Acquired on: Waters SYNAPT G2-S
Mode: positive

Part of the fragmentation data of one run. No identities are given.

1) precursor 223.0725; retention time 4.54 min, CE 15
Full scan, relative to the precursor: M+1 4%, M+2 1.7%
(110.048, 42) / (132.905, 53) / (138.063, 55) / (141.069, 29) / (147.007, 29) / (149.907, 47) / (167.075, 41) / (183.023, 100) /
(190.931, 76) / (193.093, 33)

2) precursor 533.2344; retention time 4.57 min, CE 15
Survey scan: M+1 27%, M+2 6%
(244.135, 4) / (357.123, 3) / (357.202, 100) / (358.207, 18) / (359.211, 7) / (376.769, 3) / (449.539, 3) / (497.976, 3) /
(533.236, 39)

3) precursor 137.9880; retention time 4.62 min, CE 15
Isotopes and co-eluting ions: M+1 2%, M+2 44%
(104.993, 100)

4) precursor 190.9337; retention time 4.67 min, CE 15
(103.055, 40) / (107.051, 60) / (131.962, 87) / (135.042, 100) / (137.063, 38) / (146.094, 47) / (150.047, 58) / (165.071, 43) /
(166.071, 72) / (179.086, 47)

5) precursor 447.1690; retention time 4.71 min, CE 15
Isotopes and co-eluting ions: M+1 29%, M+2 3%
(120.082, 52) / (155.116, 43) / (159.996, 43) / (188.865, 45) / (252.118, 51) / (257.977, 42) / (297.157, 46) / (323.132, 100) /
(329.211, 88) / (399.197, 43)

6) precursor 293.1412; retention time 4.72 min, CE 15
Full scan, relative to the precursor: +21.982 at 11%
(115.056, 83) / (155.087, 75) / (166.080, 100) / (171.860, 85) / (195.828, 73) / (197.029, 69) / (217.038, 73) / (225.006, 69) /
(232.124, 83) / (240.908, 83)

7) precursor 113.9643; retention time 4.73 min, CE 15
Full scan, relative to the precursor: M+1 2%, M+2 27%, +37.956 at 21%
(109.017, 100)

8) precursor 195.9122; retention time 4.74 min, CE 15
(112.991, 40) / (124.008, 61) / (124.051, 93) / (126.071, 53) / (129.067, 41) / (138.068, 44) / (139.073, 100) / (142.016, 37) /
(143.083, 46) / (153.833, 39)

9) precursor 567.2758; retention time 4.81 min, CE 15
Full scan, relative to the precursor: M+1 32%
(149.008, 17) / (314.210, 17) / (328.251, 16) / (391.244, 100) / (393.227, 23) / (405.175, 19) / (433.261, 16) / (488.803, 16) /
(524.414, 24) / (567.278, 41)

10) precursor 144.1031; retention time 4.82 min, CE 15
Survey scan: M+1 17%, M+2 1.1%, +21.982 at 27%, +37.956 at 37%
(103.956, 60) / (104.051, 54) / (106.042, 100) / (116.049, 79) / (120.082, 93) / (133.053, 57) / (144.106, 81)

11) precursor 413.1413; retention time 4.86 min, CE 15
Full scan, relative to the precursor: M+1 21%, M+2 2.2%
(123.045, 69) / (189.240, 100) / (209.092, 85) / (229.157, 66) / (236.010, 65) / (237.109, 96) / (237.115, 75) / (287.109, 64) /
(311.837, 87) / (413.144, 98)

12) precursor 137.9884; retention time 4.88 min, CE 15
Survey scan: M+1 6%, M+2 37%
(100.955, 100) / (107.301, 91)

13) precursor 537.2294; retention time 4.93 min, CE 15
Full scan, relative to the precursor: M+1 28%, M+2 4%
(183.115, 8) / (330.770, 7) / (343.187, 27) / (344.188, 7) / (344.194, 16) / (361.197, 100) / (362.201, 18) / (362.208, 11) /
(363.124, 7) / (401.030, 16)

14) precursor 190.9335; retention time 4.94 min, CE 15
(105.070, 38) / (118.919, 90) / (120.081, 42) / (127.040, 62) / (135.008, 38) / (135.045, 100) / (135.071, 33) / (135.080, 47) /
(146.896, 33) / (150.973, 36)

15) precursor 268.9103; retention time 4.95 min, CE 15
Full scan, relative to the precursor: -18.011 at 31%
(150.913, 37) / (154.067, 37) / (166.932, 63) / (168.996, 100) / (173.020, 36) / (182.069, 42) / (183.956, 36) / (199.039, 37) /
(217.050, 40) / (227.109, 36)

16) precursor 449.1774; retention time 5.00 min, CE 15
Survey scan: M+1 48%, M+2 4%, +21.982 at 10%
(115.055, 9) / (123.045, 11) / (147.044, 15) / (161.061, 19) / (171.045, 17) / (189.055, 97) / (190.058, 8) / (274.143, 97) /
(275.146, 16) / (449.177, 100)

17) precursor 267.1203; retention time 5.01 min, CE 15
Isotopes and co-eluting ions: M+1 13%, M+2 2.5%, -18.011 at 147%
(143.083, 29) / (157.890, 20) / (162.093, 19) / (166.933, 20) / (173.133, 22) / (188.018, 30) / (207.076, 19) / (207.086, 38) /
(226.171, 19) / (267.119, 100)

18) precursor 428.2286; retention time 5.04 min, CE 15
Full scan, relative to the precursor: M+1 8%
(137.117, 13) / (180.101, 34) / (187.085, 14) / (226.267, 18) / (244.132, 20) / (255.155, 22) / (328.118, 15) / (334.051, 14) /
(369.073, 14) / (428.230, 100)

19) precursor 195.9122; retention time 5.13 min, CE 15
(107.048, 31) / (113.966, 29) / (115.966, 39) / (122.958, 55) / (136.052, 39) / (138.065, 100) / (154.066, 55) / (161.003, 65)

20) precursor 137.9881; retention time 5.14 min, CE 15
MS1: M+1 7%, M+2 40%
(107.072, 50) / (126.175, 100) / (137.985, 45)

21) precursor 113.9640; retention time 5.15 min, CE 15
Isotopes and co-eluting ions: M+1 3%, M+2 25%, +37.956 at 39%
(108.024, 100)

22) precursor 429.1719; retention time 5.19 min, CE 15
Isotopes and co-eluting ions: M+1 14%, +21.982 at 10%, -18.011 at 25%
(119.085, 32) / (216.040, 22) / (253.138, 96) / (253.144, 100) / (254.144, 24) / (254.910, 27) / (255.099, 38) / (300.811, 26) /
(323.110, 23) / (350.987, 24)

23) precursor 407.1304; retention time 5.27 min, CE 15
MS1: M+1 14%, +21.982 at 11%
(160.034, 65) / (213.086, 100) / (220.019, 54) / (231.143, 67) / (233.115, 56) / (233.120, 58) / (238.952, 65) / (260.804, 90) /
(322.098, 56) / (323.187, 62)

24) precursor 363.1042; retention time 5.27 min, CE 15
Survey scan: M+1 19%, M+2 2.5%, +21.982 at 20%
(173.020, 53) / (183.051, 64) / (196.044, 74) / (198.988, 60) / (209.872, 55) / (213.849, 57) / (216.941, 79) / (250.125, 100) /
(255.930, 83) / (289.813, 83)

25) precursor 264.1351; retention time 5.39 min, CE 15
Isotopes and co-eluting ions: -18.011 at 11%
(103.056, 15) / (108.057, 11) / (121.064, 9) / (123.077, 15) / (133.915, 25) / (138.070, 8) / (151.075, 100) / (151.923, 28) /
(156.897, 11) / (189.093, 17)

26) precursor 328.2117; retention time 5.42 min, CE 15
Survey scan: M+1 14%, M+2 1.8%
(143.072, 7) / (169.101, 13) / (209.874, 100) / (210.874, 14) / (211.869, 16) / (227.884, 45) / (229.881, 7) / (232.835, 8) /
(245.894, 14) / (247.895, 6)

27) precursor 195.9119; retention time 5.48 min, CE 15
(113.964, 92) / (116.923, 29) / (127.053, 31) / (128.056, 56) / (138.966, 100) / (139.041, 60) / (151.051, 50) / (156.056, 38) /
(169.015, 38) / (182.058, 62)

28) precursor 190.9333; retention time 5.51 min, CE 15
(103.056, 65) / (110.977, 54) / (113.941, 70) / (115.054, 91) / (117.072, 54) / (125.024, 100) / (144.093, 65) / (151.057, 39) /
(162.065, 65) / (185.058, 63)

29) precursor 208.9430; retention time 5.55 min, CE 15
(132.903, 100) / (134.022, 19) / (149.904, 24) / (149.909, 35) / (150.917, 16) / (166.008, 32) / (166.055, 28) / (168.039, 16) /
(169.015, 19) / (191.074, 21)

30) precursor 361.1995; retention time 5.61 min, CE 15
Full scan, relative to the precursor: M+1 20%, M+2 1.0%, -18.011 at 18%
(124.041, 55) / (149.095, 75) / (159.028, 58) / (162.092, 56) / (207.121, 55) / (223.167, 59) / (298.118, 67) / (300.141, 71) /
(323.731, 100) / (361.194, 73)

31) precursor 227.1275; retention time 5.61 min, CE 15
(128.061, 49) / (148.920, 100) / (149.904, 98) / (149.909, 57) / (151.112, 57) / (155.090, 45) / (160.992, 43) / (183.815, 47) /
(184.098, 43) / (200.072, 43)

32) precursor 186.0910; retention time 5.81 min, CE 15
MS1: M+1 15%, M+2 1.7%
(105.071, 41) / (117.068, 84) / (127.021, 52) / (128.061, 100) / (133.066, 50) / (141.069, 45) / (142.080, 73) / (168.048, 57) /
(173.034, 89) / (182.037, 61)

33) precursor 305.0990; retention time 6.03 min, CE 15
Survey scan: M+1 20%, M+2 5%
(105.069, 8) / (119.085, 14) / (122.076, 10) / (123.044, 17) / (147.082, 100) / (165.090, 13) / (165.095, 20) / (229.957, 15) /
(249.111, 13) / (250.119, 8)

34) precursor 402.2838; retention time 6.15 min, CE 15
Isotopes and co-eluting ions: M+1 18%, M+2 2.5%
(105.068, 49) / (112.041, 67) / (131.085, 51) / (145.099, 54) / (161.062, 74) / (171.118, 51) / (219.068, 64) / (220.143, 47) /
(229.087, 100) / (327.297, 55)

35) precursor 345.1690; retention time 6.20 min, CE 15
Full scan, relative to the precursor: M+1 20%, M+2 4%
(137.935, 96) / (147.045, 97) / (192.095, 78) / (207.114, 69) / (218.931, 95) / (225.142, 70) / (237.135, 68) / (250.107, 100) /
(267.133, 100) / (345.172, 86)

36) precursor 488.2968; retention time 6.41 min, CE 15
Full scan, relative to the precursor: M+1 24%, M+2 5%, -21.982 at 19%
(169.066, 18) / (189.916, 14) / (197.057, 8) / (229.087, 8) / (311.147, 13) / (312.142, 6) / (315.117, 6) / (435.410, 6) /
(470.285, 13) / (488.297, 100)

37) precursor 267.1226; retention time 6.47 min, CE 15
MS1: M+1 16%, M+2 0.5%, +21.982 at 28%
(105.071, 68) / (118.074, 78) / (119.088, 64) / (121.065, 58) / (143.085, 81) / (155.087, 97) / (159.120, 69) / (209.137, 58) /
(225.165, 100) / (251.123, 84)

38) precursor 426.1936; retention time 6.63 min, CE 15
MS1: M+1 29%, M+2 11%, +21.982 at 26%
(107.087, 57) / (119.084, 54) / (142.941, 85) / (157.100, 73) / (199.021, 65) / (205.122, 52) / (213.167, 100) / (233.154, 52) /
(347.227, 61) / (418.313, 87)

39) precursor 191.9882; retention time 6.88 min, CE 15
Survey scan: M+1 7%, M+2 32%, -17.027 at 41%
(103.051, 25) / (105.069, 19) / (110.999, 100) / (112.997, 44) / (113.964, 18) / (129.006, 17) / (129.010, 17) / (142.906, 16) /
(150.049, 23) / (174.114, 21)

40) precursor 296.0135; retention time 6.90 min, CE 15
(119.084, 74) / (120.068, 66) / (131.089, 82) / (138.970, 100) / (144.095, 77) / (145.102, 81) / (146.103, 88) / (161.131, 90) /
(169.098, 65) / (194.074, 100)

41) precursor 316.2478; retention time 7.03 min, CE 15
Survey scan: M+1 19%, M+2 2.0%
(117.070, 53) / (119.073, 47) / (141.071, 45) / (167.089, 43) / (171.115, 61) / (176.970, 70) / (198.136, 45) / (211.149, 50) /
(258.153, 57) / (316.245, 100)

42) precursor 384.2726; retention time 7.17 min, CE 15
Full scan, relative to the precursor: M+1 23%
(109.101, 53) / (122.025, 100) / (133.103, 92) / (177.158, 73) / (184.073, 61) / (214.028, 59) / (294.143, 51) / (305.181, 49) /
(324.184, 57) / (349.218, 67)

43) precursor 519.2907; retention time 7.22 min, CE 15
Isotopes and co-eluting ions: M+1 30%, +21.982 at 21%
(170.839, 18) / (199.023, 52) / (203.176, 21) / (347.216, 24) / (367.933, 17) / (368.158, 18) / (372.032, 17) / (447.291, 100) /
(448.298, 21) / (519.285, 76)

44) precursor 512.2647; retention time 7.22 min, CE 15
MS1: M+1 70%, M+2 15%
(337.233, 100) / (338.238, 20) / (339.242, 7) / (470.289, 4) / (471.289, 9)

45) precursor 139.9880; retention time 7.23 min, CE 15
(113.996, 32) / (115.052, 61) / (117.936, 50) / (127.053, 26) / (128.064, 100)

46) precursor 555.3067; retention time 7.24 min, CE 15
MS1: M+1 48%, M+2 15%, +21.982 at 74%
(130.966, 79) / (171.959, 75) / (179.826, 67) / (201.162, 58) / (330.944, 56) / (380.268, 56) / (397.267, 54) / (424.244, 100) /
(517.223, 81) / (555.304, 58)

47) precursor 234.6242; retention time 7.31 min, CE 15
(107.049, 100) / (107.086, 51) / (116.965, 60) / (131.084, 63) / (132.093, 84) / (132.906, 59) / (136.893, 71) / (149.120, 43) /
(151.912, 45) / (195.059, 49)

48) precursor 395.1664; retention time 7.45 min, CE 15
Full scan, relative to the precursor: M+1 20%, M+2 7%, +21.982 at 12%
(119.086, 39) / (143.090, 39) / (155.086, 54) / (165.125, 75) / (198.078, 56) / (203.182, 100) / (276.164, 54) / (321.101, 46) /
(325.209, 42) / (338.300, 54)

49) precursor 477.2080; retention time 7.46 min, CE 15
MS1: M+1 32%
(119.088, 25) / (228.108, 18) / (258.865, 18) / (302.210, 18) / (303.230, 17) / (336.156, 22) / (349.168, 17) / (423.271, 24) /
(431.162, 17) / (438.299, 100)

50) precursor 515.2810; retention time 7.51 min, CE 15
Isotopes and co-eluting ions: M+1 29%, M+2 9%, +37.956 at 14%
(276.204, 100) / (306.148, 51) / (339.193, 45) / (341.212, 65) / (343.222, 75) / (358.789, 57) / (382.442, 49) / (397.280, 57) /
(432.897, 49) / (490.215, 55)

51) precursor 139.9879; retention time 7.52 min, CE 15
(100.956, 50) / (107.210, 100) / (128.064, 82)

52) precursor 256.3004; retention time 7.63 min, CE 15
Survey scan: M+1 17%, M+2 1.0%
(109.104, 53) / (129.070, 50) / (143.051, 55) / (143.063, 76) / (148.160, 44) / (171.984, 62) / (176.853, 76) / (176.858, 72) /
(199.151, 47) / (211.072, 100)

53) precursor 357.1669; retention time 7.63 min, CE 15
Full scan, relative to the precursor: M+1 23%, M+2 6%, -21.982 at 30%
(119.086, 71) / (134.991, 74) / (156.094, 68) / (211.153, 77) / (230.205, 91) / (234.994, 71) / (258.116, 100) / (305.269, 83) /
(339.021, 69) / (357.164, 71)

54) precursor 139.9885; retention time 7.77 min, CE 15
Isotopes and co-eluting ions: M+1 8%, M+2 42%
(116.048, 100)

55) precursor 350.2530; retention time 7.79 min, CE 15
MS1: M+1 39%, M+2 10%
(115.057, 88) / (115.094, 100) / (117.074, 73) / (135.084, 68) / (143.088, 44) / (147.115, 42) / (185.105, 44) / (206.199, 46) /
(248.886, 89) / (251.879, 53)

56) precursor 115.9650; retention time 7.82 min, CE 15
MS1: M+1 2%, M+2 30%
(105.670, 100)

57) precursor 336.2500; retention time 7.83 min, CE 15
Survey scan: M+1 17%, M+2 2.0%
(170.193, 100) / (198.077, 60) / (253.889, 62) / (256.259, 67) / (258.725, 48) / (285.873, 73) / (290.121, 62) / (301.126, 48) /
(322.155, 73) / (336.253, 73)

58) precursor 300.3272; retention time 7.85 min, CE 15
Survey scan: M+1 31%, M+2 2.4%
(118.124, 53) / (133.076, 45) / (165.981, 58) / (172.104, 74) / (172.115, 100) / (191.000, 40) / (246.222, 31) / (257.121, 37) /
(259.112, 48) / (300.323, 40)

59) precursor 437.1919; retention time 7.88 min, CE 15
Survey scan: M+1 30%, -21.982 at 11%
(126.968, 7) / (132.104, 6) / (184.888, 6) / (213.101, 6) / (341.680, 6) / (361.923, 6) / (371.155, 6) / (385.284, 9) /
(425.360, 8) / (437.191, 100)

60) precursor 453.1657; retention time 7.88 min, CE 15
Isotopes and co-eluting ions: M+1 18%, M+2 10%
(140.071, 44) / (185.132, 46) / (251.073, 50) / (279.188, 65) / (281.150, 75) / (386.106, 67) / (406.242, 63) / (411.868, 63) /
(413.266, 60) / (444.332, 100)

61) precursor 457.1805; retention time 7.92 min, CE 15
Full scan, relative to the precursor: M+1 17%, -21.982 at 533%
(131.088, 41) / (141.003, 61) / (204.170, 100) / (209.116, 37) / (225.164, 41) / (285.847, 51) / (287.811, 34) / (380.200, 41)

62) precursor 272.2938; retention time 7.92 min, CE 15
(105.068, 38) / (129.068, 68) / (132.909, 36) / (134.974, 48) / (143.074, 42) / (151.153, 40) / (159.066, 56) / (159.142, 100) /
(196.111, 58) / (205.181, 68)

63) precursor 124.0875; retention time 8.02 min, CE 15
(110.825, 73) / (111.971, 100)

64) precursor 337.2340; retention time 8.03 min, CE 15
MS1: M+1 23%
(148.077, 8) / (160.050, 6) / (165.032, 5) / (223.101, 6) / (254.009, 6) / (294.190, 7) / (294.855, 6) / (318.110, 9) /
(320.219, 8) / (337.233, 100)

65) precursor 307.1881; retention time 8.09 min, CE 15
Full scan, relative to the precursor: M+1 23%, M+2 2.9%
(107.019, 43) / (121.081, 32) / (135.045, 27) / (167.091, 31) / (209.869, 59) / (210.875, 53) / (233.867, 23) / (261.224, 32) /
(265.175, 39) / (307.186, 100)

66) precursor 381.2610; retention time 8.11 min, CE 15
(121.064, 55) / (151.924, 55) / (164.048, 42) / (184.884, 45) / (283.697, 58) / (325.201, 64) / (344.169, 48) / (357.048, 58) /
(367.184, 67) / (381.261, 100)

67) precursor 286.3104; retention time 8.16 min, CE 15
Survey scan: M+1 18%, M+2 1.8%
(107.987, 45) / (123.055, 68) / (163.045, 55) / (172.957, 87) / (178.887, 68) / (189.987, 58) / (197.117, 71) / (243.120, 74) /
(268.290, 53) / (286.309, 100)

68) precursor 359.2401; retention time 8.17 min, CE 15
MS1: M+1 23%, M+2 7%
(294.216, 1) / (317.138, 1) / (330.969, 1) / (349.066, 1) / (359.240, 100)

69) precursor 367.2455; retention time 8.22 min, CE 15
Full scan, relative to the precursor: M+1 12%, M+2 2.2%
(116.984, 50) / (171.102, 97) / (189.165, 53) / (202.162, 76) / (213.019, 71) / (215.177, 91) / (246.940, 100) / (280.115, 82) /
(300.022, 74) / (328.199, 79)

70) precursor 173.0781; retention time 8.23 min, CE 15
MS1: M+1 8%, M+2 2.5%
(122.071, 100) / (137.099, 58) / (149.108, 83) / (156.962, 35)

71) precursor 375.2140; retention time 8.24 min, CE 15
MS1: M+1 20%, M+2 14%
(148.085, 100) / (164.875, 72) / (184.125, 81) / (189.033, 67) / (198.849, 86) / (255.236, 72) / (276.784, 72) / (295.201, 86)

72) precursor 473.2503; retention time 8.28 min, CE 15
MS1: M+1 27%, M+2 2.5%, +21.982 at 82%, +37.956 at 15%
(142.983, 43) / (184.888, 31) / (195.196, 30) / (249.958, 30) / (284.356, 28) / (334.283, 70) / (375.215, 40) / (440.969, 35) /
(470.001, 58) / (473.250, 100)

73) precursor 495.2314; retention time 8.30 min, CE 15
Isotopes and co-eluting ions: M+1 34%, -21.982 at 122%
(206.114, 44) / (227.217, 53) / (287.171, 51) / (336.366, 51) / (339.036, 51) / (355.975, 56) / (412.362, 62) / (433.913, 56) /
(472.503, 64) / (495.234, 100)

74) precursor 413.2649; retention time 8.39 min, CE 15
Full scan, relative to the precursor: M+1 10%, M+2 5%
(149.130, 56) / (160.098, 32) / (191.109, 55) / (238.084, 43) / (297.278, 35) / (297.285, 100) / (301.140, 50) / (328.277, 37) /
(333.006, 44) / (357.078, 52)

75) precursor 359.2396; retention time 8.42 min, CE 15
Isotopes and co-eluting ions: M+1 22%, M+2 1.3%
(103.055, 11) / (119.084, 10) / (119.100, 7) / (212.120, 11) / (240.269, 14) / (242.287, 7) / (247.075, 12) / (252.012, 6) /
(321.105, 7) / (359.237, 100)

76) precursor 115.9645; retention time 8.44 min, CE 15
(113.742, 100)

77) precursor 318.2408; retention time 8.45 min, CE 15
(118.063, 24) / (149.905, 31) / (156.045, 34) / (163.113, 100) / (173.080, 63) / (176.031, 37) / (179.131, 26) / (191.169, 37) /
(276.175, 53) / (292.069, 31)

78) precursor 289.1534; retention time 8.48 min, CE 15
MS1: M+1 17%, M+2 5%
(107.086, 83) / (134.061, 61) / (164.154, 78) / (187.100, 54) / (211.065, 100) / (216.098, 85) / (219.097, 76) / (236.907, 71) /
(249.110, 73) / (251.140, 59)

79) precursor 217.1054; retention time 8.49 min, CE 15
(134.096, 41) / (135.925, 27) / (143.073, 25) / (148.098, 32) / (156.092, 51) / (186.103, 100)

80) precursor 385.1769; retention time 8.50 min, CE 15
(137.093, 35) / (151.014, 85) / (159.077, 62) / (178.882, 38) / (204.944, 45) / (218.841, 68) / (262.220, 62) / (324.335, 100) /
(341.158, 52) / (385.181, 70)

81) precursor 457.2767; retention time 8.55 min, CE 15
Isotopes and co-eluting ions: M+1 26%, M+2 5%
(145.121, 39) / (177.930, 42) / (189.093, 41) / (247.182, 32) / (313.164, 47) / (327.103, 34) / (344.374, 39) / (431.758, 32) /
(448.261, 56) / (457.275, 100)

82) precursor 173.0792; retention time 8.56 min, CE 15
(117.058, 69) / (123.082, 85) / (127.087, 73) / (131.083, 58) / (134.145, 100) / (139.035, 77) / (142.073, 65) / (158.102, 58) /
(159.099, 65)

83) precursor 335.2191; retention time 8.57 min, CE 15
(109.079, 76) / (181.869, 29) / (191.182, 45) / (201.119, 32) / (203.001, 32) / (203.107, 32) / (236.816, 30) / (237.118, 33) /
(273.216, 43) / (335.223, 100)

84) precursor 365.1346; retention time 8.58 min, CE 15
(105.037, 30) / (137.058, 24) / (187.049, 17) / (238.137, 24) / (259.240, 18) / (307.152, 20) / (324.323, 26) / (335.654, 20) /
(365.131, 81) / (365.139, 100)

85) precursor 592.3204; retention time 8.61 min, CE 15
(339.707, 14) / (350.955, 21) / (350.967, 14) / (378.712, 14) / (398.263, 13) / (431.743, 16) / (517.282, 14) / (547.054, 14) /
(550.057, 24) / (592.320, 100)

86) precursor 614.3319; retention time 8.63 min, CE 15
(158.966, 77) / (222.903, 57) / (226.955, 70) / (261.115, 75) / (283.257, 57) / (419.227, 84) / (490.859, 55) / (528.323, 73) /
(561.890, 59) / (581.346, 100)

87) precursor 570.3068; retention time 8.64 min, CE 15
(143.988, 14) / (252.920, 14) / (300.812, 16) / (311.289, 32) / (365.357, 34) / (369.314, 18) / (385.172, 24) / (559.066, 26) /
(559.695, 15) / (570.311, 100)

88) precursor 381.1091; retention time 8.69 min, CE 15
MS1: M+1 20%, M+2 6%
(105.071, 40) / (171.063, 31) / (194.855, 100) / (195.979, 42) / (261.108, 40) / (301.065, 51) / (364.000, 31)

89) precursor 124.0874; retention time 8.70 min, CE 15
(124.123, 100)

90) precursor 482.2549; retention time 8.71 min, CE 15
(135.004, 49) / (142.970, 74) / (209.942, 92) / (228.060, 59) / (295.883, 44) / (342.842, 100) / (349.180, 49) / (350.181, 49) /
(351.190, 62) / (406.789, 46)

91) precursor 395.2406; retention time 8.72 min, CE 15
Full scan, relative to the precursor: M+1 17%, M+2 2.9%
(158.028, 47) / (164.871, 63) / (178.079, 70) / (189.048, 60) / (221.051, 51) / (279.128, 63) / (307.968, 49) / (336.290, 63) /
(354.172, 100) / (357.239, 74)

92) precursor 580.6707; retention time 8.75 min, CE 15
(157.822, 5) / (195.078, 5) / (282.885, 5) / (366.861, 4) / (403.358, 6) / (535.717, 11) / (536.984, 4) / (537.793, 6) /
(547.447, 6) / (580.668, 100)

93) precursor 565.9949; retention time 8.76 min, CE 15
(139.074, 4) / (392.219, 6) / (463.248, 4) / (502.864, 4) / (537.181, 7) / (538.280, 4) / (540.520, 4) / (544.825, 4) /
(559.308, 4) / (565.995, 100)

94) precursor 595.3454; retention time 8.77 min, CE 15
(238.046, 15) / (379.173, 22) / (401.159, 17) / (515.772, 17) / (551.298, 18) / (551.316, 26) / (566.328, 20) / (567.728, 27) /
(595.340, 100) / (595.353, 64)

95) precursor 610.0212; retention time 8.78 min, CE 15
(205.054, 20) / (265.768, 15) / (355.071, 17) / (401.980, 13) / (509.429, 13) / (522.296, 16) / (534.331, 17) / (550.946, 28) /
(593.834, 17) / (610.021, 100)

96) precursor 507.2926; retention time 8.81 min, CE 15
(235.091, 11) / (263.038, 9) / (395.745, 18) / (397.133, 13) / (436.536, 19) / (441.233, 12) / (445.378, 10) / (448.775, 11) /
(476.312, 13) / (507.296, 100)

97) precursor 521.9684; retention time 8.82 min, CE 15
(152.954, 37) / (162.014, 42) / (184.892, 84) / (189.807, 35) / (245.034, 36) / (319.931, 32) / (329.265, 47) / (340.995, 39) /
(389.256, 42) / (521.969, 100)

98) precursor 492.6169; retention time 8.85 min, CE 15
(171.006, 52) / (243.123, 100) / (271.167, 50) / (319.816, 90) / (319.855, 50) / (352.057, 77) / (367.133, 55) / (382.761, 60) /
(401.276, 95) / (461.779, 50)

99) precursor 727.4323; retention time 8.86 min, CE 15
(141.070, 7) / (453.129, 10) / (472.422, 8) / (531.845, 7) / (637.989, 11) / (664.322, 10) / (686.636, 15) / (704.727, 14) /
(727.423, 61) / (727.438, 100)

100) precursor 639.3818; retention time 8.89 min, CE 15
(226.951, 9) / (287.145, 8) / (362.359, 9) / (427.775, 8) / (469.414, 12) / (511.234, 7) / (511.288, 9) / (519.319, 7) /
(596.325, 14) / (639.386, 100)

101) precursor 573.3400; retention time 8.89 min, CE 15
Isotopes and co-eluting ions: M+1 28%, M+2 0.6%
(111.044, 3) / (184.890, 3) / (315.178, 4) / (317.179, 4) / (371.227, 3) / (400.346, 3) / (401.968, 4) / (485.340, 2) /
(551.312, 4) / (573.340, 100)

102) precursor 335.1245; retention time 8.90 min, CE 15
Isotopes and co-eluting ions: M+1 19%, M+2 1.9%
(153.890, 61) / (175.112, 84) / (193.102, 97) / (201.113, 51) / (225.842, 100) / (270.942, 90) / (276.877, 61) / (280.101, 74) /
(289.188, 65) / (308.141, 71)

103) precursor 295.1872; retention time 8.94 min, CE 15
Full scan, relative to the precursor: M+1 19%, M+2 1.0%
(149.089, 37) / (174.073, 39) / (186.220, 100) / (199.030, 41) / (213.111, 41) / (216.181, 43) / (236.152, 45) / (247.074, 53) /
(253.150, 35) / (268.157, 39)

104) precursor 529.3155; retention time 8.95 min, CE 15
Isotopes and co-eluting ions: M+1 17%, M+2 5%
(200.863, 30) / (237.903, 42) / (311.314, 25) / (319.203, 26) / (332.178, 25) / (368.062, 37) / (464.284, 55) / (484.473, 25) /
(518.599, 33) / (529.314, 100)

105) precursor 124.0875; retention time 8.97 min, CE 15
(104.504, 100) / (109.076, 56) / (124.090, 76)

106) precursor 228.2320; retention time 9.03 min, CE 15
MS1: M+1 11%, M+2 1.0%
(130.125, 12) / (142.088, 14) / (145.102, 9) / (187.886, 9) / (188.101, 10) / (196.090, 12) / (200.070, 13) / (217.142, 10) /
(228.229, 100) / (228.234, 52)

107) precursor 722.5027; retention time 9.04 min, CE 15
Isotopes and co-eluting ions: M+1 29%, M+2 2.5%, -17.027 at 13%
(294.034, 48) / (362.311, 59) / (504.121, 64) / (546.925, 37) / (603.518, 39) / (674.408, 79) / (686.197, 54) / (699.740, 59) /
(722.495, 100) / (722.510, 37)

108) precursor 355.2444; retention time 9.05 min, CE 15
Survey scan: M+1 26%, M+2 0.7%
(121.066, 54) / (136.085, 75) / (175.051, 79) / (181.076, 57) / (184.885, 100) / (203.095, 71) / (212.066, 93) / (222.907, 96) /
(331.189, 50)

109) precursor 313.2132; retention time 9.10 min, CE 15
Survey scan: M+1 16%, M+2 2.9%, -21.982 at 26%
(123.114, 19) / (149.025, 20) / (178.966, 20) / (189.115, 19) / (226.214, 22) / (269.122, 24) / (269.138, 22) / (270.132, 36) /
(270.985, 24) / (313.210, 100)

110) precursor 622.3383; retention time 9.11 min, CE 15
(273.230, 28) / (302.209, 33) / (355.382, 17) / (475.109, 28) / (524.281, 18) / (538.271, 17) / (543.702, 21) / (555.356, 22) /
(587.831, 26) / (622.340, 100)

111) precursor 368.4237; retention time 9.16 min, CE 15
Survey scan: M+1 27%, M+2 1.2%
(111.030, 5) / (151.061, 4) / (196.099, 6) / (222.076, 4) / (227.202, 8) / (282.869, 8) / (285.093, 4) / (295.302, 5) /
(324.160, 6) / (368.425, 100)

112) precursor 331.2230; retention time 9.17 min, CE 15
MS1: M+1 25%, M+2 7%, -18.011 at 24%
(115.055, 33) / (119.088, 57) / (143.085, 31) / (149.068, 29) / (173.093, 29) / (187.102, 92) / (232.201, 61) / (241.271, 31) /
(257.135, 45) / (331.223, 100)

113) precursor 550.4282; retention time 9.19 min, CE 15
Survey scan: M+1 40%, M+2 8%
(149.046, 94) / (172.956, 76) / (189.163, 91) / (194.915, 100) / (200.091, 71) / (293.120, 97) / (332.837, 88) / (367.213, 76) /
(433.243, 82) / (550.426, 85)

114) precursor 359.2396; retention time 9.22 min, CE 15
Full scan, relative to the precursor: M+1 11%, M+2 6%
(117.974, 5) / (188.120, 4) / (277.076, 7) / (285.267, 6) / (287.253, 7) / (290.201, 5) / (327.961, 7) / (341.277, 7) /
(348.310, 7) / (359.242, 100)

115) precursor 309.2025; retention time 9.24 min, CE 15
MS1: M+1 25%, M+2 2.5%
(119.086, 100) / (149.026, 35) / (171.102, 44) / (183.121, 81) / (184.890, 84) / (187.107, 40) / (191.043, 98) / (221.120, 49) /
(296.367, 33)

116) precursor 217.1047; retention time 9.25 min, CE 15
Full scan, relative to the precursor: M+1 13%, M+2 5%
(104.035, 84) / (115.054, 74) / (119.060, 79) / (121.040, 74) / (124.088, 70) / (167.062, 58) / (174.024, 100) / (186.093, 53) /
(196.019, 84) / (203.153, 45)

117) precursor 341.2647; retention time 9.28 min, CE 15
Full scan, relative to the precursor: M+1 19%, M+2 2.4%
(106.086, 6) / (162.912, 7) / (174.082, 7) / (228.849, 10) / (268.936, 7) / (272.181, 9) / (273.129, 8) / (281.819, 8) /
(297.034, 10) / (341.264, 100)

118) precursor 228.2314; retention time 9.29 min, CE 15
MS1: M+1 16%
(109.074, 44) / (135.100, 55) / (145.100, 44) / (146.070, 45) / (157.072, 33) / (161.097, 100) / (183.861, 36) / (185.075, 35) /
(189.115, 84) / (228.231, 51)
